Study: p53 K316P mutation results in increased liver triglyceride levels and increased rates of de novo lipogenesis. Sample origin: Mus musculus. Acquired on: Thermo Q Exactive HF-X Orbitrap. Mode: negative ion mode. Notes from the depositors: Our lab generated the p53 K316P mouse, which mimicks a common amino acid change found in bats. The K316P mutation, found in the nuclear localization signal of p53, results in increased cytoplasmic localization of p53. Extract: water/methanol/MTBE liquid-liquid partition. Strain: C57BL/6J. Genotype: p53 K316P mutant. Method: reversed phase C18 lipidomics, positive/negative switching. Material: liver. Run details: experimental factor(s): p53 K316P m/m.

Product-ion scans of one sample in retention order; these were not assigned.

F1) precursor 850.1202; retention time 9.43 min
(255.2332 100)
(327.2333 48)
(302.1898 35)
(283.2434 33)
(60.9952 30)
(533.9476 18)
(60.9903 16)
(106.8565 16)

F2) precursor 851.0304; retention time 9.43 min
(255.2338 100)
(327.2328 61)
(283.2420 43)
(60.9978 30)
(274.9159 18)
(629.4936 18)
(569.5834 17)
(594.6222 16)
(89.0878 16)
(250.0371 15)

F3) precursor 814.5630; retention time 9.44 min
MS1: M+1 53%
(279.2330 100)
(267.2322 32)
(60.9930 7)
(78.9574 5)
(329.2457 5)
(60.9961 4)

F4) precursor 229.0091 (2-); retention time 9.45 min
(229.0091 100)
(230.0125 2)

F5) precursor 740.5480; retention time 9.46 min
(288.2923 100)
(241.2171 50)
(280.2355 29)
(277.2174 25)
(279.2328 25)
(255.2328 15)
(152.9953 12)
(281.2398 11)
(78.9579 9)
(740.5445 6)

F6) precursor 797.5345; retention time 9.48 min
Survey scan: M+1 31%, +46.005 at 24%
(303.2326 100)
(255.2316 74)
(305.2475 55)
(281.2479 52)
(279.2327 52)
(152.9948 35)
(60.9949 33)
(307.2617 25)
(470.7460 24)
(302.1844 24)

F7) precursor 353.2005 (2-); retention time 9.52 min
(353.2005 100)
(96.9590 38)
(122.9745 3)
(216.4845 2)
(79.9560 2)

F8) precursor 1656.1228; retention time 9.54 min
(255.2329 100)
(327.2334 76)
(790.5410 44)
(283.2429 30)
(480.3089 12)
(224.0692 9)
(302.2397 9)
(711.4465 7)
(168.0417 6)
(494.0562 5)

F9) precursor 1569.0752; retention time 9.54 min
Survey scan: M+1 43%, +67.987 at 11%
(255.2330 100)
(327.2329 53)
(283.2439 28)
(256.2370 25)
(328.2364 16)
(762.5037 13)
(140.0109 9)
(196.0383 9)
(763.5084 9)
(452.2784 8)

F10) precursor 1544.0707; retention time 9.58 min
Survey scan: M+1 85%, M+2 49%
(255.2329 100)
(327.2328 65)
(283.2433 34)
(762.5082 19)
(452.2798 13)
(140.0111 11)
(196.0378 7)
(229.1961 5)

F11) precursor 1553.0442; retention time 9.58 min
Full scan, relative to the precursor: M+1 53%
(281.2483 100)
(327.2325 99)
(255.2326 98)
(283.2429 41)
(328.2351 34)
(282.2517 24)
(140.0107 22)
(256.2362 22)
(196.0377 19)
(284.2459 17)

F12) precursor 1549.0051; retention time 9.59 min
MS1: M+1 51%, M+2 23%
(255.2328 100)
(327.2332 67)
(283.2423 32)
(256.2363 23)
(328.2379 18)
(452.2796 13)
(284.2468 12)
(763.5046 11)
(196.0369 9)
(762.5070 9)

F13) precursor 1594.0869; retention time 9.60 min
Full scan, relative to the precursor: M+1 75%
(255.2331 100)
(327.2332 77)
(283.2427 38)
(281.2483 37)
(196.0381 12)
(452.2768 11)
(140.0110 10)
(762.5088 10)
(1123.9659 9)
(1481.4069 9)

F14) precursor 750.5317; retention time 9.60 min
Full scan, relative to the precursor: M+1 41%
(255.2326 100)
(227.2015 91)
(61.0055 19)
(256.9497 11)
(67.9458 8)
(105.1108 8)

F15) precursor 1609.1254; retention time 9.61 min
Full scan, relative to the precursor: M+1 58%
(303.2330 100)
(255.2328 67)
(304.2367 21)
(766.5434 18)
(767.5438 16)
(256.2365 13)
(259.2435 9)
(224.0689 7)
(480.3092 7)
(168.0419 5)

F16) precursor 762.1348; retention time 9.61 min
(255.2327 100)
(283.2432 27)
(327.2323 25)
(78.9581 22)
(60.9958 17)
(196.0373 13)
(156.1547 11)
(229.1951 10)
(427.0880 10)
(59.0127 10)

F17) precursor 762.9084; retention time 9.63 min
(255.2328 100)
(302.2351 48)
(327.2325 42)
(283.2432 32)
(61.0048 28)
(140.0107 23)
(712.0638 17)
(196.0374 13)
(278.2147 12)
(165.9782 10)

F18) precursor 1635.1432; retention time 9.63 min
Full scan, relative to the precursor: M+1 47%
(303.2330 100)
(255.2330 44)
(281.2484 25)
(304.2361 18)
(766.5330 12)
(329.2497 10)
(216.8145 10)
(792.5526 9)
(793.5544 8)
(256.2366 7)

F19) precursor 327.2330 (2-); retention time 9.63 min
(327.2327 100)
(283.2433 41)
(59.0127 26)
(229.1957 10)
(61.0047 4)
(163.1481 4)
(61.0018 4)
(249.1865 4)
(81.9769 3)
(159.2224 3)

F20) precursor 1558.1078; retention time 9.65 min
(255.2328 100)
(253.2171 87)
(303.2329 69)
(766.5399 23)
(716.5285 21)
(281.2478 13)
(480.3110 8)
(168.0430 6)
(227.2022 5)
(302.1917 5)

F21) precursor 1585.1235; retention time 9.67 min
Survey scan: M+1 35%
(281.2484 100)
(303.2327 70)
(253.2172 68)
(255.2328 60)
(282.2518 24)
(304.2360 18)
(742.5412 15)
(254.2209 15)
(767.5422 11)
(766.5370 11)

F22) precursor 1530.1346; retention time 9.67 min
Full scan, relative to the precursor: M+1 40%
(687.5453 100)
(168.0424 81)
(688.5488 76)
(303.2342 17)
(255.2331 13)
(304.2357 6)
(767.5304 5)
(169.0459 5)

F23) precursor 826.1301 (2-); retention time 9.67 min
(303.2330 100)
(255.2327 65)
(766.5402 23)
(480.3101 11)
(259.2430 9)
(168.0419 6)
(255.2619 4)

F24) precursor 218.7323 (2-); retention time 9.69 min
(198.9816 100)
(178.9924 98)
(198.9989 92)
(60.9972 81)
(190.9924 45)
(88.6617 44)
(132.9899 38)
(74.0096 38)
(170.4845 38)
(202.5760 34)

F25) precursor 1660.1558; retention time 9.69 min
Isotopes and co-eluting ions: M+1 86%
(303.2328 100)
(281.2485 68)
(792.5574 31)
(329.2489 24)
(255.2331 17)
(168.0421 8)
(506.3220 7)
(259.2422 6)
(224.0701 6)
(711.0302 5)

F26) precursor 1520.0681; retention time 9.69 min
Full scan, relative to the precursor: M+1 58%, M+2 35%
(327.2323 100)
(255.2330 97)
(281.2495 58)
(283.2431 45)
(762.5079 19)
(140.0106 16)
(196.0368 10)
(478.2922 9)
(452.2782 8)
(229.1958 8)

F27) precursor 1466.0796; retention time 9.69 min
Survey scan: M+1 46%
(255.2329 100)
(327.2326 56)
(283.2438 24)
(328.2368 20)
(256.2361 18)
(762.5052 14)
(763.5110 12)
(140.0109 12)
(452.2795 12)
(196.0380 9)

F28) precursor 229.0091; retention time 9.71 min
(229.0091 100)

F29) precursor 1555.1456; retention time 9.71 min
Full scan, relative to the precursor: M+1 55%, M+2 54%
(687.5453 100)
(168.0424 61)
(303.2332 13)
(281.2489 12)
(302.1883 5)

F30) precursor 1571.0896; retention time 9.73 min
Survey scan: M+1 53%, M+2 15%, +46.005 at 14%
(327.2328 100)
(281.2490 82)
(255.2330 60)
(283.2421 43)
(328.2353 19)
(196.0375 14)
(256.2369 14)
(284.2466 13)
(282.2516 13)
(140.0106 11)

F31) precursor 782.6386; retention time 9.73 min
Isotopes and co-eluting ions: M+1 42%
(78.9578 100)
(168.0424 78)
(722.6185 31)
(255.2329 25)
(152.9953 20)
(60.9993 19)
(302.2365 18)
(230.2525 10)

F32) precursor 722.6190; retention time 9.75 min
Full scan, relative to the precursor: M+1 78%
(78.9579 100)
(168.0424 76)
(722.6194 29)
(711.4595 7)
(61.0039 5)
(433.7160 5)
(156.9186 5)
(224.7477 4)
(269.1404 4)
(74.9282 4)

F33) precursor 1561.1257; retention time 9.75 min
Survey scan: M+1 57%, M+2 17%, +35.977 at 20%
(279.2328 100)
(255.2329 42)
(280.2362 19)
(742.5380 14)
(281.2484 13)
(743.5429 10)
(256.2354 7)
(253.2162 7)
(168.0426 4)

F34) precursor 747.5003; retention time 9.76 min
(78.9578 100)
(283.2641 78)
(168.0421 67)
(152.9949 40)
(687.5414 35)
(60.9990 19)
(229.2671 9)
(292.2272 9)
(507.6512 8)

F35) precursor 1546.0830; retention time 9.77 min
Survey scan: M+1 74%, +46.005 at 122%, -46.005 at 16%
(281.2487 100)
(327.2330 90)
(283.2432 42)
(255.2335 38)
(788.5222 15)
(478.2943 15)
(140.0107 13)
(196.0374 10)
(229.1958 10)
(327.1903 7)

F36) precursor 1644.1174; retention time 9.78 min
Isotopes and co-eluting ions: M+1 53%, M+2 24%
(283.2643 100)
(241.0117 70)
(885.5513 59)
(886.5541 55)
(303.2331 50)
(152.9953 27)
(284.2672 26)
(223.0008 18)
(581.3072 15)
(419.2559 14)

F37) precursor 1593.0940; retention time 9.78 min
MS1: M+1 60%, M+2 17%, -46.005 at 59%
(283.2646 100)
(152.9949 42)
(419.2568 25)
(284.2682 23)
(437.2654 11)
(748.4991 9)
(747.4950 8)
(420.2602 8)
(327.2336 7)

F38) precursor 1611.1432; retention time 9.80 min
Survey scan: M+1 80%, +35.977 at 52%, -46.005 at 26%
(279.2330 100)
(303.2329 67)
(255.2330 48)
(281.2486 46)
(280.2366 22)
(304.2354 13)
(282.2527 9)
(742.5388 8)
(792.5602 8)
(224.0694 7)

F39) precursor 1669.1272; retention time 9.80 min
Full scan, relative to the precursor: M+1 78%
(283.2643 100)
(885.5506 75)
(241.0117 51)
(303.2329 47)
(152.9950 23)
(419.2569 15)
(223.0000 14)
(581.3117 12)
(886.5563 9)
(911.5679 7)

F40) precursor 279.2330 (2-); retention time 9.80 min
(279.2330 100)
(96.9590 1)
(261.2219 1)
(217.5122 1)
(302.2315 1)
(59.0126 1)

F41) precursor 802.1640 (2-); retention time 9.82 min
(279.2329 100)
(255.2328 44)
(742.5408 14)

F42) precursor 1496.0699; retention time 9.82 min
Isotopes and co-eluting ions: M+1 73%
(303.2329 100)
(255.2330 68)
(738.5085 15)
(259.2431 8)
(452.2806 7)
(140.0105 7)
(196.0378 5)

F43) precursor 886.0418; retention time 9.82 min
(283.2638 100)
(241.0113 78)
(303.2336 59)
(78.9578 53)
(152.9952 31)
(302.1894 19)
(223.0018 18)
(419.2559 16)
(581.3110 13)
(96.9684 13)

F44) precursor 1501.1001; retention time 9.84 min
(279.2328 100)
(255.2328 40)
(280.2363 23)
(256.2360 9)
(742.5406 6)
(743.5405 6)
(168.0425 4)

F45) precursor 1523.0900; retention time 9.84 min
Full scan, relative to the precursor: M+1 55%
(303.2329 100)
(281.2487 52)
(255.2329 37)
(304.2363 26)
(329.2472 11)
(282.2525 10)
(140.0110 9)
(764.5256 8)
(256.2368 8)
(259.2428 7)

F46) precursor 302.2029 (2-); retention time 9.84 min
(217.1643 100)
(257.0225 87)
(217.1348 61)
(146.5653 55)
(61.0054 55)
(219.7997 52)
(110.2753 51)
(64.1291 51)
(154.2183 50)
(103.4934 48)

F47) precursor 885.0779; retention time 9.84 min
(283.2636 100)
(241.0111 64)
(303.2323 53)
(78.9578 40)
(152.9950 27)
(302.2356 24)
(223.0005 19)
(271.3034 11)
(96.9682 11)
(757.0478 10)

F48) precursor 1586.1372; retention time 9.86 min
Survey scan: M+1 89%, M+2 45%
(279.2329 100)
(281.2485 22)
(255.2333 18)
(742.5408 10)
(768.5555 9)
(168.0425 4)

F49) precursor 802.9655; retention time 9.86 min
(279.2328 100)
(255.2330 40)
(60.9952 15)
(366.4519 9)
(302.1836 8)
(516.3619 7)
(78.9577 7)
(541.1985 7)
(668.4743 7)
(55.9075 7)

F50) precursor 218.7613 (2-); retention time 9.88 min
(61.0039 100)
(198.9816 70)
(178.9929 57)
(146.8586 47)
(194.8110 45)
(55.4432 43)
(137.7968 42)
(58.7505 42)
(100.2093 37)

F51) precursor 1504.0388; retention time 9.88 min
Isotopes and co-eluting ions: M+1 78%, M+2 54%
(303.2329 100)
(255.2328 37)
(281.2488 33)
(259.2426 8)
(140.0105 8)
(764.5218 7)
(329.2474 5)
(738.5113 5)
(452.2788 4)

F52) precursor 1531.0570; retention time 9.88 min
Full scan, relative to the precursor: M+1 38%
(303.2328 100)
(281.2487 95)
(304.2358 28)
(255.2327 17)
(282.2519 14)
(329.2485 9)
(764.5203 9)
(140.0107 9)
(747.5173 7)
(478.2939 7)

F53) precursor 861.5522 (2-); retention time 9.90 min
(861.5527 100)
(283.2642 85)
(279.2329 82)
(241.0118 48)
(152.9949 22)
(419.2572 14)
(223.0012 11)
(581.3082 9)
(297.0379 8)
(281.2494 7)

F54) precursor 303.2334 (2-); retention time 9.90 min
(303.2333 100)
(59.0128 10)
(259.2432 9)
(205.1958 3)
(217.1282 3)
(257.0226 2)
(285.2222 2)
(60.7132 1)
(83.0489 1)
(163.0742 1)

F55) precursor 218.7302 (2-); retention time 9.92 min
(198.9817 100)
(60.9979 79)
(199.0002 51)
(132.9895 41)
(190.9918 40)
(178.9932 40)
(139.7776 36)
(56.8116 35)
(170.9883 34)
(117.2195 33)

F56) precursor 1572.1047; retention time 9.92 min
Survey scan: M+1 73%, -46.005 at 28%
(303.2332 100)
(281.2490 67)
(764.5295 11)
(255.2339 11)
(140.0113 7)
(259.2429 7)
(478.2930 5)
(329.2498 4)

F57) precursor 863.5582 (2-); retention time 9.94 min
(61.0057 100)
(213.0142 100)
(711.0270 56)
(491.1231 52)
(180.0710 51)
(710.9118 49)
(306.1995 47)
(236.9513 47)
(732.8611 47)
(513.7376 45)

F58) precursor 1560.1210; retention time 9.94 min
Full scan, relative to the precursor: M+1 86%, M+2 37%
(279.2331 100)
(255.2329 41)
(303.2327 24)
(742.5377 23)
(281.2487 16)
(168.0429 5)

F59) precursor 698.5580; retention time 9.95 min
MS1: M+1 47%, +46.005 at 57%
(59.0127 100)
(89.0233 87)
(101.0234 45)
(119.0338 37)
(280.2644 28)
(71.0124 28)
(113.0229 27)
(536.5042 23)
(60.9957 22)
(237.2222 14)

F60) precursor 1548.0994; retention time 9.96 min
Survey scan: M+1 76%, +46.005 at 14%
(303.2328 100)
(281.2485 62)
(255.2328 15)
(764.5198 13)
(140.0113 9)
(259.2433 8)
(478.2928 6)
(196.0376 6)

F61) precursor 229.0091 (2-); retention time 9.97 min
(229.0090 100)
(230.0121 2)

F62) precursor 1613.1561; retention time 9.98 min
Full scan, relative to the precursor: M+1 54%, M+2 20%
(305.2487 100)
(255.2330 50)
(306.2520 26)
(768.5556 17)
(279.2332 16)
(769.5593 12)
(256.2361 10)
(281.2491 6)
(168.0423 4)

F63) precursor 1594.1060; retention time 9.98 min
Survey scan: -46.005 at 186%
(283.2642 100)
(152.9949 37)
(419.2567 21)
(723.4973 17)
(303.2328 15)
(437.2672 12)
(302.2386 4)

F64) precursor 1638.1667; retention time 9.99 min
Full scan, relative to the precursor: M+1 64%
(305.2489 100)
(255.2329 34)
(281.2486 25)
(279.2333 16)
(794.5651 10)
(768.5507 9)
(306.2526 8)
(329.2481 7)
(480.3085 5)
(769.5646 4)

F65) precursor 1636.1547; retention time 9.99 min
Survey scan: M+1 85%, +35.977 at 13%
(305.2486 100)
(255.2328 83)
(329.2488 44)
(768.5540 25)
(792.5567 20)
(279.2338 12)
(281.2478 11)
(285.2595 10)
(480.3064 10)
(168.0411 9)

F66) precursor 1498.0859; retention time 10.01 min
(279.2329 100)
(255.2329 38)
(714.5081 10)

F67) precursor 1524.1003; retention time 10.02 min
(279.2329 100)
(281.2486 32)
(255.2332 13)
(740.5261 11)
(714.5111 5)

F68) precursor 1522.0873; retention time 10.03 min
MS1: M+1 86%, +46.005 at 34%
(303.2328 100)
(255.2329 77)
(279.2328 71)
(281.2476 15)
(738.5094 13)
(259.2428 11)
(140.0108 7)
(452.2787 7)
(196.0369 6)
(714.5051 5)

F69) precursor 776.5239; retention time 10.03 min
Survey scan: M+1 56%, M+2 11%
(269.2490 100)
(327.2330 46)
(283.2430 35)
(61.0027 23)
(78.9577 22)
(140.0104 13)
(238.1030 12)
(140.8212 11)
(492.6902 10)
(124.9568 10)

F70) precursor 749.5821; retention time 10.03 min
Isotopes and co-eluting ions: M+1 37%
(78.9579 100)
(168.0421 90)
(689.5677 57)
(283.2627 46)
(152.9944 36)
(281.2475 28)
(60.9952 22)
(646.2115 15)
(695.6951 14)

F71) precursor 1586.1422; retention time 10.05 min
(279.2335 100)
(305.2485 76)
(255.2335 73)
(742.5463 22)
(768.5568 14)
(302.2393 9)
(281.2505 7)
(269.2498 6)
(480.3091 6)
(374.0872 5)

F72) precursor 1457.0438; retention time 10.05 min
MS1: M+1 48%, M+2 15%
(279.2333 100)
(280.2369 30)
(281.2490 20)
(255.2337 17)
(282.2511 7)
(140.0113 5)
(256.2381 4)

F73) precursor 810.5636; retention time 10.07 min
(283.2643 100)
(152.9950 55)
(78.9579 31)
(303.2322 19)
(419.2596 18)
(437.2669 12)
(302.2370 9)
(61.0005 8)
(96.9689 5)
(600.0742 4)

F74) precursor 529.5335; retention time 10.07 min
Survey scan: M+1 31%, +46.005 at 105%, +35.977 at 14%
(266.2489 100)
(223.2062 31)
(244.2657 30)
(529.5341 23)
(240.2323 20)
(215.1286 20)
(241.2169 14)
(270.2825 13)
(282.2443 12)
(499.5229 9)

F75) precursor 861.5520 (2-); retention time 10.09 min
(861.5510 100)
(283.2642 100)
(279.2329 89)
(241.0118 53)
(152.9951 25)
(419.2567 18)
(581.3123 17)
(223.0011 12)
(434.0280 10)
(274.8246 8)

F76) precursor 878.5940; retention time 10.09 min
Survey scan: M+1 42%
(283.2663 100)
(327.2317 67)
(78.9578 27)
(329.2532 24)
(872.7253 21)
(150.1573 20)
(818.5588 19)
(281.2471 19)
(550.1767 19)
(621.1886 18)

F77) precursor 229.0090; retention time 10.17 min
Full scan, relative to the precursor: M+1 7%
(229.0090 100)

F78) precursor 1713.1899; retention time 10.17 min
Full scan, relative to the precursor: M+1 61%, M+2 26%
(283.2675 100)
(327.2328 87)
(818.5711 31)
(819.5779 21)
(284.2717 16)
(328.2366 14)
(508.3397 13)
(168.0427 9)
(224.0699 7)
(229.1961 7)

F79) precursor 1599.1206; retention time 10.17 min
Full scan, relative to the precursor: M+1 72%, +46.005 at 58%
(329.2485 100)
(255.2331 99)
(283.2645 63)
(301.2171 60)
(330.2525 26)
(764.5280 23)
(303.2331 23)
(285.2583 23)
(281.2498 22)
(765.5277 17)

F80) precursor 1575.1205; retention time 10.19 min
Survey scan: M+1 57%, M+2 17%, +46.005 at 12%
(305.2487 100)
(279.2329 65)
(255.2332 48)
(281.2488 29)
(306.2521 26)
(280.2366 15)
(741.5294 12)
(740.5251 12)
(140.0107 10)
(256.2362 10)

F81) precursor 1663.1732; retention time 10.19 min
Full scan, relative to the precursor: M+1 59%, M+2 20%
(283.2663 100)
(277.2177 63)
(327.2331 51)
(305.2486 46)
(255.2330 29)
(818.5728 23)
(768.5510 19)
(284.2675 18)
(819.5746 17)
(769.5536 15)

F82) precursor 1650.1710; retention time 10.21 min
(279.2328 100)
(283.2675 40)
(327.2333 37)
(269.2488 36)
(756.5562 21)
(818.5697 18)
(168.0425 7)
(224.0681 6)
(302.2333 5)

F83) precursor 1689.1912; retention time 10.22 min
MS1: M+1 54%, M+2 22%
(331.2640 100)
(283.2672 74)
(255.2326 61)
(327.2339 52)
(332.2671 18)
(794.5674 17)
(818.5594 16)
(305.2476 13)
(303.2314 13)
(168.0423 13)

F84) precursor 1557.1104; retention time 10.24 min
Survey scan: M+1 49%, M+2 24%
(303.2328 100)
(304.2360 24)
(436.2833 16)
(722.5145 11)
(259.2424 8)
(723.5179 8)
(140.0105 6)
(418.2724 6)
(239.2378 4)
(196.0380 4)

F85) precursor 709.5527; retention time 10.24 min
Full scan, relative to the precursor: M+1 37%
(288.2928 100)
(241.2172 41)
(140.0106 6)
(302.1881 5)
(78.9580 5)

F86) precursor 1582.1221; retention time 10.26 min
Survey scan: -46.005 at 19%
(303.2326 100)
(329.2487 86)
(748.5286 26)
(436.2841 15)
(462.2997 12)
(283.2635 9)
(444.2905 9)
(196.0376 7)
(140.0108 6)
(259.2437 6)

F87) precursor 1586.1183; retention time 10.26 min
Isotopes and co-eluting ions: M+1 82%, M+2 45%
(303.2328 100)
(269.2488 64)
(752.5203 14)
(259.2434 8)
(196.0371 6)
(466.2920 6)
(140.0108 5)

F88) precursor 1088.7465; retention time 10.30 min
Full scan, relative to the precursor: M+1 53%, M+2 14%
(197.1288 100)
(143.1176 72)
(155.0815 51)
(508.3472 46)
(302.1884 46)
(256.2040 45)
(186.1234 40)
(101.0706 38)
(893.6071 38)
(1088.7345 32)

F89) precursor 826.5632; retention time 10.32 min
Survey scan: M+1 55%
(303.2325 100)
(255.2330 71)
(61.0002 38)
(432.4699 15)
(703.4030 13)
(761.1285 13)
(59.0128 13)

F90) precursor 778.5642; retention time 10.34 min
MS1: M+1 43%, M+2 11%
(255.2327 100)
(61.0003 6)
(522.3178 4)

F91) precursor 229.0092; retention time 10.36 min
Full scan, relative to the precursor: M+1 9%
(229.0091 100)

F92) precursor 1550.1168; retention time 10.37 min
(283.2676 100)
(327.2329 76)
(790.5380 22)
(480.3087 15)
(140.0110 12)
(196.0383 9)
(703.2056 5)
(229.1960 5)
(309.2808 4)

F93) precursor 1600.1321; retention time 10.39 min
(283.2676 100)
(327.2330 78)
(790.5441 20)
(480.3093 13)
(140.0108 11)
(196.0380 7)
(302.2378 6)
(712.4283 5)
(327.2772 4)
(229.1966 4)

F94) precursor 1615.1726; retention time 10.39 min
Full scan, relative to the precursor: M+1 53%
(281.2486 100)
(303.2328 69)
(255.2330 49)
(283.2643 43)
(282.2520 22)
(304.2365 16)
(744.5565 15)
(795.5814 13)
(794.5736 13)
(284.2664 12)

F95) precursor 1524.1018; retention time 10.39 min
(283.2675 100)
(327.2331 83)
(790.5424 26)
(480.3098 14)
(140.0109 12)
(196.0380 9)
(229.1959 7)
(710.9946 6)
(302.2435 5)

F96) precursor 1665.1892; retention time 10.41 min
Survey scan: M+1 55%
(303.2334 100)
(283.2646 67)
(304.2367 22)
(794.5718 21)
(795.5753 16)
(284.2681 14)
(259.2434 7)
(508.3424 7)
(168.0427 6)
(224.0693 5)

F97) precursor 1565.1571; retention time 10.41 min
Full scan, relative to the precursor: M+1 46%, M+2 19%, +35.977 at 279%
(281.2490 100)
(255.2332 42)
(282.2521 23)
(744.5535 11)
(745.5620 10)
(256.2372 9)

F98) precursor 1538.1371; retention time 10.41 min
(255.2332 100)
(281.2491 57)
(744.5563 11)
(718.5375 10)
(279.2343 5)
(168.0430 4)

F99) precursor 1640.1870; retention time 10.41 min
(281.2491 100)
(303.2332 43)
(283.2647 26)
(255.2331 16)
(309.2806 9)
(770.5740 8)
(329.2491 8)
(794.5676 7)
(744.5591 6)
(820.5870 5)

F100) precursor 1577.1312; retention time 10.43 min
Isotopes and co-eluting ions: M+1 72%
(331.2644 100)
(283.2675 64)
(255.2328 58)
(327.2322 43)
(332.2670 27)
(256.2356 16)
(196.0378 16)
(328.2360 15)
(284.2677 15)
(766.5449 15)

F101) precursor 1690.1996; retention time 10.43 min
(303.2328 100)
(283.2642 73)
(329.2489 36)
(309.2800 24)
(820.5849 23)
(794.5710 19)
(259.2419 9)
(508.3373 7)
(168.0424 7)
(302.2462 6)

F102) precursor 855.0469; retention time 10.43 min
(303.2330 100)
(283.2638 82)
(302.1850 28)
(61.0061 15)
(712.8992 14)
(128.0687 12)
(61.0091 11)
(283.0917 10)
(224.0753 10)
(63.0298 10)

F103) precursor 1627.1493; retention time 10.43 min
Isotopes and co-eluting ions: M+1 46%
(283.2683 100)
(327.2332 85)
(302.2360 44)
(309.2811 36)
(328.2354 25)
(284.2687 22)
(712.9177 19)
(140.0110 17)
(1549.3918 13)
(1281.8573 13)

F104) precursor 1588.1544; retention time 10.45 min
(255.2328 100)
(303.2333 49)
(283.2638 31)
(718.5397 18)
(794.5705 15)
(255.2620 7)
(384.0820 5)
(508.3427 4)

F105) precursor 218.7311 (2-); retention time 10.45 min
(198.9816 100)
(60.9999 95)
(178.9925 92)
(198.9983 80)
(108.7698 50)
(76.1551 43)
(104.4942 37)
(65.3052 37)
(112.0432 36)
(102.6207 36)

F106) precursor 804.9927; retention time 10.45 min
(281.2486 100)
(255.2325 41)
(60.9970 10)
(78.9577 6)
(130.0779 5)
(744.5607 5)
(561.5590 4)
(88.9100 4)
(464.7689 4)

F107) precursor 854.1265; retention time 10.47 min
(303.2324 100)
(283.2640 65)
(60.9981 29)
(302.2415 22)
(597.4652 15)
(129.9234 13)

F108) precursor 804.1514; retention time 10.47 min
(281.2484 100)
(255.2330 36)
(60.9977 14)
(608.8063 7)
(224.8161 6)
(324.2790 6)
(584.7346 6)

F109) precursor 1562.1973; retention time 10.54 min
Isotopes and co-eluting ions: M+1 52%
(168.0423 100)
(715.5750 93)
(716.5790 68)
(279.2331 39)
(283.2620 13)
(771.5671 7)
(280.2355 6)
(255.2321 6)
(1066.1189 5)
(284.2706 5)

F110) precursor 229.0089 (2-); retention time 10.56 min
(229.0090 100)
(230.0123 3)

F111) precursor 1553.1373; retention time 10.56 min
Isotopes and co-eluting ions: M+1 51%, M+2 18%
(303.2329 100)
(283.2641 71)
(304.2365 31)
(284.2673 16)
(767.5454 10)
(140.0110 9)
(766.5441 9)
(259.2447 8)
(196.0371 8)
(480.3107 7)

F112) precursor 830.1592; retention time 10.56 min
(279.2327 100)
(283.2659 34)
(60.9996 10)
(703.4745 8)
(495.9595 7)
(428.9066 7)
(154.8103 6)
(66.9273 6)

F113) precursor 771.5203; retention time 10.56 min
(279.2328 100)
(280.2362 52)
(283.2644 40)
(284.2684 16)
(78.9579 7)
(168.0428 6)
(302.2330 4)

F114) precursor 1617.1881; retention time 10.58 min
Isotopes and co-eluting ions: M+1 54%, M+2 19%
(279.2330 100)
(283.2644 34)
(280.2362 18)
(770.5721 17)
(771.5718 9)
(284.2674 5)

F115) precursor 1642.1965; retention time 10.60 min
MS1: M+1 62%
(279.2330 100)
(283.2639 42)
(303.2334 19)
(309.2798 13)
(280.2366 13)
(284.2672 10)
(796.5874 10)
(770.5750 10)
(304.2385 6)
(224.0689 5)

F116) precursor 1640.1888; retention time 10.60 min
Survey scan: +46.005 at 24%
(279.2330 100)
(283.2644 86)
(303.2323 58)
(770.5736 22)
(794.5637 18)
(168.0426 9)
(508.3456 6)
(259.2423 6)
(224.0704 4)

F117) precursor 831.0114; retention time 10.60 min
(279.2327 100)
(283.2649 45)
(61.0057 10)
(280.2348 10)
(710.4987 9)
(217.8015 5)
(199.0582 5)

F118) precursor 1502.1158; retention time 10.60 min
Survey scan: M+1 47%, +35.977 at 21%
(281.2486 100)
(255.2330 49)
(716.5255 12)
